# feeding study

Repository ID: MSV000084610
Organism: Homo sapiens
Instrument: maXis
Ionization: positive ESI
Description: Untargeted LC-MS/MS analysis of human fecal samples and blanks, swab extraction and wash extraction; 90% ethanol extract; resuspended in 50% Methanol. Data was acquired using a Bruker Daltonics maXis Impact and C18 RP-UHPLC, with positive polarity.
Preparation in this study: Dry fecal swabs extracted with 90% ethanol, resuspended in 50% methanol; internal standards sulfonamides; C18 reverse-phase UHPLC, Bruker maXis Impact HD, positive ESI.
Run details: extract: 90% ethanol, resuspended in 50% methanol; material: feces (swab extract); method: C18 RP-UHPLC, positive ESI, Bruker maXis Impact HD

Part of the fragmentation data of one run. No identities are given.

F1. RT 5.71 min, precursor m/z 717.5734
123.079; 9
123.116; 7
135.115; 13
149.132; 12
163.147; 11
177.161; 7
187.147; 8
201.163; 6
209.150; 7
213.159; 12
229.192; 10
241.192; 7
245.223; 9
249.181; 7
263.200; 8
323.271; 100
324.274; 31
341.281; 34
342.285; 11
359.291; 74
360.296; 14
681.551; 8

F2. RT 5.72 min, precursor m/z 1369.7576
149.131; 2
169.120; 1
177.163; 2
209.151; 1
223.167; 2
249.184; 2
263.200; 1
323.271; 4
324.271; 2
341.280; 12
342.285; 3
359.291; 100
360.294; 26
361.296; 3
423.358; 2
441.371; 2
457.326; 2
459.373; 1
699.566; 6
700.569; 3
717.574; 5
718.573; 3

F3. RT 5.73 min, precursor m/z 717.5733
97.064; 11
123.077; 22
133.087; 11
135.117; 20
137.057; 16
147.113; 12
149.132; 23
161.132; 11
163.145; 11
177.164; 12
187.144; 17
197.078; 14
213.160; 24
227.178; 11
229.193; 15
323.271; 100
324.272; 30
341.278; 51
342.283; 14
359.290; 90
360.295; 27
681.549; 15

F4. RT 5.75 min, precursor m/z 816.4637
95.048; 5
97.063; 9
99.043; 4
113.058; 79
114.058; 8
123.078; 20
124.078; 4
160.096; 11
181.082; 4
193.083; 5
195.137; 6
226.106; 14
233.152; 12
237.105; 5
251.115; 4
272.146; 100
273.150; 21
323.268; 5
341.278; 5
359.291; 38
360.294; 9
636.364; 5

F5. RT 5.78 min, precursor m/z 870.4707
115.073; 3
123.040; 3
123.079; 6
133.084; 2
177.120; 3
181.082; 3
209.076; 3
223.089; 3
237.106; 3
255.119; 2
265.103; 2
267.114; 3
283.105; 2
311.144; 3
399.202; 2
411.246; 3
413.260; 3
437.198; 3
712.376; 3
867.426; 2
868.455; 10
870.470; 100

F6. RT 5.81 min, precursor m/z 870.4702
97.063; 8
121.061; 7
123.040; 11
137.057; 18
139.074; 8
195.097; 12
209.078; 9
237.103; 10
269.132; 9
281.134; 17
295.149; 7
325.162; 8
353.153; 8
367.170; 9
437.191; 35
438.192; 10
453.165; 10
455.221; 13
457.201; 9
459.211; 10
868.451; 30
870.468; 100

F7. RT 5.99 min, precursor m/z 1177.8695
339.264; 6
340.268; 1
357.275; 100
358.278; 26
359.281; 4
375.285; 17
376.288; 4
393.295; 2
767.571; 2
768.573; 1
785.581; 12
786.585; 7
787.589; 2

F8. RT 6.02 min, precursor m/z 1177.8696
123.078; 1
195.137; 1
339.265; 5
340.268; 2
355.257; 4
357.274; 100
358.279; 27
359.282; 3
373.269; 4
374.273; 1
375.284; 17
376.288; 4
393.292; 2
767.564; 2
768.575; 1
783.565; 2
784.573; 1
785.582; 13
786.585; 6
787.582; 2

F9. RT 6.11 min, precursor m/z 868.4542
99.043; 4
113.059; 3
123.039; 6
123.081; 5
139.073; 5
157.084; 2
169.083; 2
179.069; 3
181.080; 7
193.082; 3
197.075; 9
211.087; 3
223.091; 4
235.128; 3
237.112; 4
267.117; 5
295.153; 3
381.180; 3
425.213; 3
481.230; 3
495.259; 2
868.455; 100

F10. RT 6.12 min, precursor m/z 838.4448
113.057; 4
121.066; 3
123.038; 9
123.080; 4
137.056; 7
193.082; 3
195.096; 6
197.078; 4
209.077; 9
211.091; 6
223.090; 4
237.109; 4
249.106; 4
267.113; 3
283.112; 3
369.185; 3
403.189; 5
443.221; 3
459.216; 5
471.219; 3
680.353; 6
838.445; 100

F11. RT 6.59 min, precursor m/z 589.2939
97.063; 10
123.043; 24
123.080; 14
137.057; 15
139.076; 16
165.051; 11
165.089; 9
180.101; 51
181.082; 15
193.118; 9
195.099; 12
197.076; 17
209.076; 9
237.107; 13
238.073; 9
255.121; 9
299.137; 100
300.137; 18
301.150; 35
302.156; 11
303.166; 16
464.213; 17

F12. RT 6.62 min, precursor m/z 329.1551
88.073; 59
93.068; 57
97.063; 100
106.084; 44
109.064; 61
109.100; 40
111.081; 43
113.058; 67
121.062; 68
123.080; 94
125.059; 38
135.079; 57
137.093; 98
139.076; 41
165.050; 36
169.084; 73
181.084; 57
183.060; 69
197.073; 48
255.118; 72
312.322; 63
329.156; 37

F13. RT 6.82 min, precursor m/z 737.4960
111.079; 2
123.040; 4
123.080; 2
137.056; 3
165.091; 2
181.082; 4
193.083; 2
195.096; 2
197.078; 3
237.106; 3
253.104; 2
255.119; 3
267.121; 3
269.134; 2
271.114; 2
295.153; 2
323.146; 2
367.167; 2
401.169; 2
735.339; 2
735.393; 2
737.495; 100

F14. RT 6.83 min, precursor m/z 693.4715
111.080; 2
121.061; 2
123.041; 3
123.079; 2
169.085; 2
179.105; 2
181.083; 2
193.079; 2
195.098; 2
197.077; 4
209.077; 3
223.093; 2
237.109; 2
255.119; 3
295.146; 2
323.143; 2
329.155; 2
337.163; 2
351.172; 2
385.179; 2
691.421; 2
693.471; 100

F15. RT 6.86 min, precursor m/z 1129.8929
135.116; 2
149.132; 2
163.147; 3
169.121; 2
177.163; 3
191.178; 2
195.137; 3
209.153; 2
223.168; 3
237.183; 2
245.226; 2
249.183; 3
263.200; 3
277.215; 2
323.272; 5
341.282; 15
342.286; 3
359.293; 100
360.296; 27
361.299; 3
699.567; 2
735.587; 2

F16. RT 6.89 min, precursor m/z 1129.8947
135.116; 2
149.132; 4
163.147; 3
169.121; 3
177.162; 3
181.122; 2
191.178; 2
195.136; 4
209.152; 3
223.168; 2
245.224; 2
249.183; 3
263.200; 3
277.213; 2
323.273; 4
341.283; 14
342.285; 4
359.293; 100
360.296; 27
361.301; 4
699.568; 2
753.597; 2

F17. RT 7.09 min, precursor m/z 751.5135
97.063; 1
99.043; 1
123.040; 1
137.056; 1
139.071; 1
177.089; 1
181.081; 1
195.097; 1
197.081; 1
209.077; 2
223.094; 1
237.106; 1
253.104; 1
295.149; 1
329.156; 1
369.187; 1
385.179; 1
431.184; 1
748.442; 1
749.395; 1
749.497; 1
751.516; 100

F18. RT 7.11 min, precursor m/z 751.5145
99.043; 1
123.040; 1
123.081; 1
137.057; 1
169.085; 1
181.082; 1
193.083; 1
195.100; 1
197.079; 1
209.078; 1
210.084; 1
211.095; 1
223.093; 1
237.107; 1
295.152; 1
385.180; 1
387.205; 1
393.187; 1
409.187; 1
749.344; 1
749.405; 1
751.515; 100

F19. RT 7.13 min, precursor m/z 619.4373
123.041; 1
197.078; 1
209.081; 1
255.117; 1
289.944; 1
323.144; 1
329.157; 1
331.956; 1
351.960; 1
353.953; 1
393.969; 2
395.968; 1
413.976; 1
415.972; 2
455.988; 2
475.992; 3
477.989; 5
540.004; 11
541.006; 1
558.015; 4
617.386; 1
619.437; 100

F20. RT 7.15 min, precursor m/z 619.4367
123.041; 1
123.081; 1
181.083; 1
209.078; 1
289.943; 1
329.156; 1
329.954; 1
331.951; 1
351.960; 1
353.952; 1
373.960; 1
393.970; 2
413.975; 1
415.972; 2
455.986; 2
475.993; 3
477.988; 5
540.005; 11
541.008; 1
558.016; 4
617.418; 1
619.437; 100

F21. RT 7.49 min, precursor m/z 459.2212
97.064; 11
99.043; 11
109.064; 7
121.063; 7
121.101; 13
123.041; 16
123.081; 22
137.056; 18
139.072; 10
155.069; 7
165.090; 13
179.070; 7
179.106; 7
181.084; 12
193.087; 7
197.079; 9
237.107; 8
249.115; 7
255.123; 9
269.137; 8
329.156; 8
457.351; 100

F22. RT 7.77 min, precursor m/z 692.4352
97.065; 6
123.042; 12
123.080; 6
131.070; 10
137.056; 7
137.096; 4
153.053; 5
181.085; 6
193.086; 5
195.101; 6
197.078; 9
209.078; 6
211.096; 6
237.110; 8
255.125; 6
267.122; 5
311.148; 5
329.159; 9
367.175; 6
385.187; 5
656.422; 4
692.433; 100

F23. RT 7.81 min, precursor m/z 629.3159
123.042; 35
123.081; 15
137.059; 29
181.083; 27
193.086; 16
195.101; 15
197.079; 19
209.078; 23
237.111; 21
251.128; 13
255.120; 17
267.120; 16
295.153; 17
313.163; 13
323.145; 20
327.141; 17
329.157; 18
341.157; 13
385.183; 15
626.395; 100
626.893; 42
627.399; 26

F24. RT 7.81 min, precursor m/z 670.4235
113.060; 10
123.041; 30
137.057; 19
181.083; 13
193.084; 9
195.100; 12
197.078; 16
209.080; 17
223.094; 10
237.108; 16
255.120; 14
267.122; 17
295.150; 11
311.147; 13
323.152; 11
329.158; 12
353.161; 10
369.190; 13
381.190; 14
397.184; 11
634.416; 13
670.420; 100

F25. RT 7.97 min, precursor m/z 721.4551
115.076; 8
123.042; 11
123.081; 9
131.069; 9
137.056; 9
138.066; 4
177.089; 5
181.084; 7
183.066; 5
193.083; 5
195.100; 6
197.079; 10
209.079; 9
211.093; 6
237.109; 9
255.120; 6
269.136; 5
341.154; 7
385.184; 5
403.194; 5
719.454; 5
721.451; 100

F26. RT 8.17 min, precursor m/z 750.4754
97.065; 7
99.080; 7
117.092; 6
123.041; 13
123.081; 7
131.070; 7
137.057; 11
139.074; 7
179.068; 7
181.083; 10
195.101; 8
197.078; 9
211.093; 6
255.121; 12
271.116; 6
295.149; 6
329.157; 13
367.174; 6
381.191; 7
385.181; 8
403.196; 7
750.473; 100

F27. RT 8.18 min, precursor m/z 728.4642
123.042; 20
123.080; 7
137.057; 11
157.124; 5
179.067; 7
181.083; 11
193.081; 5
195.101; 7
197.078; 6
209.078; 12
211.095; 7
221.114; 6
223.094; 5
237.110; 10
253.104; 6
255.119; 9
295.152; 8
329.155; 6
341.157; 8
369.187; 9
381.186; 6
728.461; 100

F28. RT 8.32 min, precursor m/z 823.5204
123.042; 14
123.080; 7
131.071; 7
137.058; 7
181.083; 6
193.082; 6
195.101; 5
197.079; 7
209.080; 9
223.096; 6
235.130; 5
237.109; 9
251.127; 7
255.122; 8
267.119; 4
271.114; 5
295.154; 5
325.158; 4
329.157; 4
385.180; 4
403.195; 5
823.518; 100

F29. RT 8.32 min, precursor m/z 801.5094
123.042; 10
131.069; 9
137.058; 6
179.067; 5
181.084; 6
195.097; 7
197.078; 8
209.079; 10
211.096; 5
223.093; 5
237.110; 8
251.127; 5
255.124; 8
283.114; 5
311.147; 7
341.154; 5
367.173; 5
385.181; 5
425.213; 6
441.216; 5
443.222; 5
801.507; 100

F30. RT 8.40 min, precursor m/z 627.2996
113.060; 26
123.041; 100
137.057; 31
181.084; 43
193.084; 37
195.100; 28
197.079; 48
209.078; 69
223.095; 25
237.109; 41
239.090; 25
253.104; 33
255.122; 29
267.120; 29
295.152; 44
307.150; 27
311.147; 49
323.147; 39
325.162; 29
329.157; 52
341.158; 31
624.032; 48

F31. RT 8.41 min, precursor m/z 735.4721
109.100; 5
115.074; 5
123.041; 11
123.080; 8
137.057; 14
157.084; 5
181.083; 7
195.098; 10
197.078; 6
211.093; 7
223.095; 8
237.110; 7
251.127; 5
255.121; 6
267.122; 5
323.146; 6
329.157; 10
341.159; 6
385.190; 5
403.192; 8
415.190; 7
735.467; 100

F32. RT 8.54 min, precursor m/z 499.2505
99.044; 23
123.041; 100
123.079; 32
137.057; 40
139.074; 27
177.090; 41
179.068; 32
179.105; 27
181.083; 66
193.084; 33
195.098; 37
197.077; 34
209.077; 31
221.113; 29
223.095; 29
237.109; 67
251.123; 32
253.103; 27
255.119; 37
295.157; 40
309.130; 24
497.273; 25

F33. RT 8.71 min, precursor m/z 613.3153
123.042; 100
123.080; 33
137.057; 33
137.096; 24
177.088; 23
181.084; 45
183.064; 29
195.098; 35
197.078; 35
209.080; 23
237.111; 49
255.119; 36
293.135; 24
295.152; 42
311.147; 30
323.148; 40
325.158; 24
329.156; 53
341.156; 28
610.342; 28
610.373; 23
613.319; 28

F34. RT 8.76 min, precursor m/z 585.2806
123.041; 11
123.079; 5
137.057; 5
181.083; 5
195.098; 5
197.077; 7
209.077; 9
211.094; 5
223.093; 4
237.107; 6
255.120; 6
267.119; 4
295.113; 5
295.153; 6
299.139; 100
300.141; 21
301.148; 5
311.144; 6
323.146; 7
325.163; 5
329.156; 9
341.156; 5

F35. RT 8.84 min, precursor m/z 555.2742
109.100; 39
123.040; 100
123.080; 66
137.055; 49
179.066; 50
181.082; 76
193.084; 37
195.098; 48
197.077; 57
209.077; 51
221.112; 34
237.109; 80
267.120; 32
279.119; 40
295.114; 40
295.152; 75
309.128; 35
309.168; 36
311.148; 50
329.157; 35
553.295; 38
555.273; 44

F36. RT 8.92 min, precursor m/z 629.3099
123.041; 100
123.079; 49
137.057; 72
139.074; 46
179.066; 34
179.104; 34
181.083; 96
183.063; 41
193.083; 36
195.102; 35
197.078; 62
209.078; 59
223.092; 38
237.110; 82
251.125; 38
255.118; 77
295.151; 38
311.147; 52
323.147; 38
327.141; 40
329.159; 97
629.308; 36

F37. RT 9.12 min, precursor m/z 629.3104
97.065; 35
123.041; 100
123.079; 49
137.057; 89
139.075; 37
181.085; 67
195.097; 36
197.077; 81
209.077; 69
223.095; 43
237.110; 54
251.126; 37
255.120; 50
267.121; 40
295.150; 50
311.143; 45
313.162; 40
323.143; 47
325.161; 38
329.156; 81
341.158; 45
385.181; 42

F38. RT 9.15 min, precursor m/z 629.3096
123.041; 63
123.080; 59
137.057; 51
181.084; 58
183.063; 29
193.083; 60
195.098; 64
197.078; 58
209.078; 54
237.109; 46
251.123; 33
253.104; 28
255.120; 58
295.152; 35
311.145; 43
313.161; 28
323.146; 55
325.159; 35
329.157; 100
341.155; 44
369.188; 30
627.332; 40

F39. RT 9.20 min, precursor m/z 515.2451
123.040; 100
123.081; 31
137.055; 41
137.097; 39
139.074; 40
165.091; 26
177.089; 29
179.067; 38
181.082; 66
193.081; 36
195.099; 52
197.077; 67
209.078; 54
211.092; 32
237.110; 51
251.126; 26
255.120; 71
256.262; 29
267.119; 57
295.153; 30
325.163; 31
512.500; 32

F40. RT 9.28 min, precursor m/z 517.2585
97.063; 19
113.059; 30
121.101; 17
123.041; 54
123.079; 49
137.056; 36
137.095; 20
169.086; 17
181.083; 45
193.081; 17
195.098; 25
197.078; 43
209.081; 18
211.093; 26
223.092; 23
237.110; 39
251.124; 18
255.118; 39
267.120; 17
283.115; 19
327.176; 19
515.440; 100

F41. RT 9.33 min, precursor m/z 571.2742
123.042; 100
123.079; 37
137.057; 58
153.052; 26
165.091; 27
179.068; 35
181.082; 63
193.082; 36
195.099; 58
197.077; 68
209.078; 61
223.094; 38
237.107; 48
255.120; 38
267.119; 32
295.117; 28
295.155; 35
311.146; 27
313.161; 31
325.161; 30
329.157; 66
369.187; 25

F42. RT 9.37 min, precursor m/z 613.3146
97.065; 42
123.041; 94
123.081; 64
137.057; 57
177.090; 38
181.082; 80
193.082; 43
195.099; 65
197.081; 50
209.077; 52
223.094; 64
237.111; 67
251.124; 41
255.121; 60
267.118; 43
295.150; 62
309.130; 45
311.145; 75
313.160; 43
329.157; 100
341.160; 41
611.311; 39

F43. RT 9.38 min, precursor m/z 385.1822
95.085; 15
109.101; 23
121.062; 21
121.101; 27
123.041; 66
123.079; 34
137.057; 20
137.096; 38
139.072; 15
151.074; 15
179.069; 19
179.105; 27
181.084; 25
183.062; 45
195.099; 32
197.077; 32
209.077; 16
237.109; 42
253.103; 17
255.120; 100
256.124; 16
385.180; 16

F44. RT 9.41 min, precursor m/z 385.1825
95.085; 25
97.065; 17
109.064; 21
109.100; 21
121.062; 28
123.041; 78
123.080; 42
137.056; 39
137.095; 21
138.062; 19
139.073; 26
179.067; 28
179.105; 29
181.083; 35
183.062; 48
195.098; 22
197.077; 37
223.095; 33
237.108; 40
255.119; 100
311.148; 20
383.203; 17

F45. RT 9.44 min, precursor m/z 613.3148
123.041; 100
123.080; 37
137.057; 41
177.088; 27
181.084; 68
193.081; 37
195.099; 57
197.078; 33
209.079; 54
223.094; 42
235.130; 30
237.111; 66
253.106; 29
255.122; 35
295.151; 47
307.152; 26
309.131; 28
311.146; 42
323.145; 32
329.157; 69
341.155; 31
613.313; 36

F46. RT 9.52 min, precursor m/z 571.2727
113.058; 32
123.042; 100
123.080; 62
137.057; 53
179.106; 29
181.084; 57
193.082; 37
195.100; 38
197.077; 54
209.077; 55
223.094; 32
237.109; 51
251.128; 30
255.120; 51
267.120; 30
295.152; 36
297.131; 26
311.146; 43
313.162; 33
325.160; 29
329.157; 69
569.290; 26

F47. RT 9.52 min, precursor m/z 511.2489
97.065; 28
109.100; 26
123.041; 100
123.081; 41
137.058; 52
137.096; 31
181.082; 35
193.082; 42
197.080; 28
209.078; 55
221.114; 25
223.096; 29
235.132; 23
237.110; 33
251.126; 28
253.140; 24
256.263; 28
265.105; 27
267.119; 61
283.262; 26
509.268; 26
511.251; 24

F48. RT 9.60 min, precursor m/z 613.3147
123.041; 100
123.081; 49
137.057; 87
181.083; 82
193.085; 47
195.099; 59
197.077; 62
209.078; 66
237.109; 64
251.125; 46
253.107; 45
255.118; 45
295.150; 78
307.152; 43
311.147; 79
313.162; 43
323.147; 60
325.160; 46
329.155; 90
341.156; 69
610.337; 55
611.334; 41

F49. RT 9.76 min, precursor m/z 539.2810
97.066; 25
109.100; 24
113.060; 26
123.041; 49
123.080; 58
123.117; 39
137.056; 27
137.096; 27
155.106; 23
177.088; 25
181.083; 41
193.083; 32
195.098; 26
209.077; 32
223.093; 30
235.130; 25
237.109; 52
251.126; 29
282.278; 100
293.133; 32
295.115; 28
295.150; 53

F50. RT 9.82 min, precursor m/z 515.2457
97.065; 36
99.044; 28
109.063; 27
123.041; 100
123.080; 83
124.086; 28
137.058; 59
137.095; 41
179.107; 28
181.082; 76
193.084; 38
195.097; 47
197.079; 38
209.077; 38
223.094; 28
237.109; 52
255.122; 60
256.262; 40
267.120; 46
295.150; 28
311.144; 29
325.164; 32

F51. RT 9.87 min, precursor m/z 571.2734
109.101; 33
123.041; 100
123.080; 56
137.057; 67
139.074; 44
181.083; 79
193.083; 30
195.098; 49
197.077; 60
209.078; 54
223.093; 35
237.109; 47
251.124; 29
255.120; 54
267.117; 42
295.151; 45
309.168; 32
311.148; 52
313.160; 33
325.160; 30
329.156; 55
569.300; 43

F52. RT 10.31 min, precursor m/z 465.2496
97.065; 37
109.101; 54
111.079; 23
115.076; 27
121.100; 34
123.041; 53
123.081; 73
123.116; 39
124.086; 100
137.058; 24
137.095; 35
139.112; 25
179.106; 31
195.099; 32
210.102; 45
211.108; 46
223.093; 47
235.128; 28
237.107; 35
251.123; 25
463.231; 28
463.306; 26

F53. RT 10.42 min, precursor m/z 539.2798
95.085; 19
97.065; 18
109.100; 22
121.101; 22
123.041; 41
123.080; 54
124.086; 48
137.096; 20
139.075; 19
177.088; 19
179.105; 21
181.083; 36
193.082; 19
195.098; 26
197.078; 17
209.076; 18
237.110; 36
282.279; 100
293.137; 18
295.152; 26
299.304; 20
539.283; 17

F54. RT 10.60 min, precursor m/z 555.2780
97.063; 42
99.044; 29
109.100; 45
113.060; 37
123.041; 84
123.080; 62
124.086; 100
137.056; 35
137.096; 34
139.075; 50
179.105; 40
181.083; 46
193.083; 31
195.099; 41
197.078; 31
209.077; 38
237.109; 44
255.119; 29
295.112; 33
295.152; 39
311.145; 36
553.284; 29

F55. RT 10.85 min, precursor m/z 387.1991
95.085; 32
97.065; 45
99.044; 28
101.058; 20
109.100; 17
111.080; 26
113.057; 22
115.076; 25
121.101; 35
123.042; 27
123.080; 100
124.084; 22
135.116; 24
137.096; 28
139.075; 26
169.087; 22
181.082; 25
183.061; 34
197.076; 18
237.108; 18
255.120; 66
387.203; 24

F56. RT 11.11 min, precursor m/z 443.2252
95.084; 21
97.065; 34
99.044; 17
107.086; 18
109.064; 16
109.100; 19
111.080; 20
113.059; 21
121.101; 28
123.041; 58
123.080; 88
124.086; 100
125.059; 18
125.091; 21
137.095; 44
139.075; 29
179.105; 21
195.101; 17
237.111; 17
251.126; 18
255.119; 18
295.150; 17

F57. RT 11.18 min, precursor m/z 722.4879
115.075; 4
123.042; 5
123.080; 9
137.058; 4
209.080; 4
369.186; 4
439.203; 16
440.212; 4
495.263; 87
496.268; 23
497.271; 5
551.327; 100
552.332; 38
553.331; 7
607.391; 84
608.392; 37
609.396; 11
663.452; 63
664.453; 31
665.454; 6
685.433; 15
686.436; 5

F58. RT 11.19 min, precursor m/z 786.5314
97.066; 7
113.060; 5
122.096; 7
123.042; 7
123.080; 8
124.086; 100
125.090; 9
137.057; 8
181.087; 7
195.101; 6
197.080; 7
237.109; 7
255.122; 8
385.180; 5
495.264; 29
496.270; 6
551.327; 36
552.329; 12
607.391; 39
608.393; 20
663.451; 33
664.457; 21

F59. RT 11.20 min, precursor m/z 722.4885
97.064; 3
123.042; 4
123.080; 6
124.086; 4
237.109; 3
381.186; 3
439.201; 16
440.204; 3
495.265; 90
496.267; 26
497.269; 5
551.327; 100
552.332; 34
553.338; 7
607.390; 81
608.391; 40
609.394; 8
663.451; 63
664.452; 29
665.457; 9
685.435; 16
686.438; 5

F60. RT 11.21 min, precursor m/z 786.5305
97.064; 4
123.041; 8
123.080; 7
124.086; 100
125.089; 10
137.057; 7
197.078; 4
255.120; 5
369.189; 5
425.210; 6
427.230; 6
439.204; 7
495.265; 29
496.267; 11
551.327; 44
552.334; 20
553.332; 5
607.389; 48
608.395; 22
609.401; 5
663.452; 34
664.451; 17
